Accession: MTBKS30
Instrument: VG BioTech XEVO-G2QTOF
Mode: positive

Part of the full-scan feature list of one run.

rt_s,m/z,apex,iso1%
317,445.164,7.4e1,-
320,475.153,8.6e1,-
320,451.166,4.6e1,-
321,465.193,3.9e1,-
321,591.152,4.2e2,-
321,493.191,3.3e2,-
321,592.147,8.0e1,52
321,159.078,3.8e1,-
322,494.185,9.7e1,-
326,566.202,4.1e1,-
333,509.187,1.9e2,-
334,527.187,6.0e2,30
334,491.169,1.4e2,-
335,509.166,1.5e2,-
337,527.201,2.1e2,-
337,509.195,1.1e2,-
337,510.177,2.1e1,-
341,588.264,9.9e1,-
342,510.189,4.1e1,-
343,512.212,1.1e2,-
343,449.200,4.8e1,-
344,529.211,1.6e2,-
347,597.212,1.9e2,-
348,153.093,6.8e1,-
348,597.199,3.0e2,-
349,417.207,2.3e1,-
349,125.063,6.1e1,-
350,598.206,1.9e2,-
350,597.190,1.9e2,-
350,481.220,4.6e1,-
355,512.199,1.1e2,-
355,609.164,5.6e2,-
355,447.187,3.8e1,-
356,511.202,8.0e1,-
356,465.207,7.1e1,-
356,483.203,1.0e3,26
357,610.177,1.1e2,-
357,511.190,1.3e2,-
358,609.155,1.3e2,-
358,591.152,6.1e1,-
377,423.294,1.8e2,-
381,509.182,1.3e3,31
383,171.089,3.6e1,-
397,465.197,2.7e1,-
398,493.189,3.1e2,-
398,431.192,5.5e1,-
398,493.171,1.2e2,-
404,449.322,2.7e2,-
416,533.212,1.8e2,-
463,513.203,9.6e1,-
464,493.185,5.6e2,31
464,475.179,1.4e2,24
464,171.082,7.5e1,-
464,512.204,2.9e2,-
464,253.079,5.5e1,-
465,451.180,1.3e2,-
465,493.176,4.1e2,-
465,169.068,2.4e1,-
466,511.201,6.7e2,-
466,512.191,1.7e2,-
466,341.156,6.1e1,-
654,81.070,6.0e1,-
674,106.907,9.9e1,-
677,147.929,2.2e2,-
683,147.931,2.6e2,-
686,149.930,2.5e2,-
686,106.901,6.6e1,-
692,149.022,5.3e2,-
704,108.906,8.1e1,-
706,147.928,9.6e1,-
706,108.902,7.1e1,-
708,106.906,6.0e1,-
714,338.344,6.4e2,-
716,339.344,1.2e2,-
716,321.320,6.1e1,-
721,108.903,1.0e2,-
726,106.905,9.5e1,-
729,149.930,2.8e2,-
730,147.932,1.8e2,-
733,108.903,5.9e1,-
739,108.902,6.3e1,-
742,147.929,3.8e2,-
742,106.904,9.3e1,-
742,108.904,6.4e1,-
754,108.902,8.0e1,-
755,147.933,1.5e2,-
757,147.931,1.6e2,-
759,149.934,1.2e2,-
772,111.019,7.1e1,-
791,97.970,7.2e1,-
795,141.959,9.0e1,-
833,97.968,8.4e1,-
870,97.969,5.8e1,-
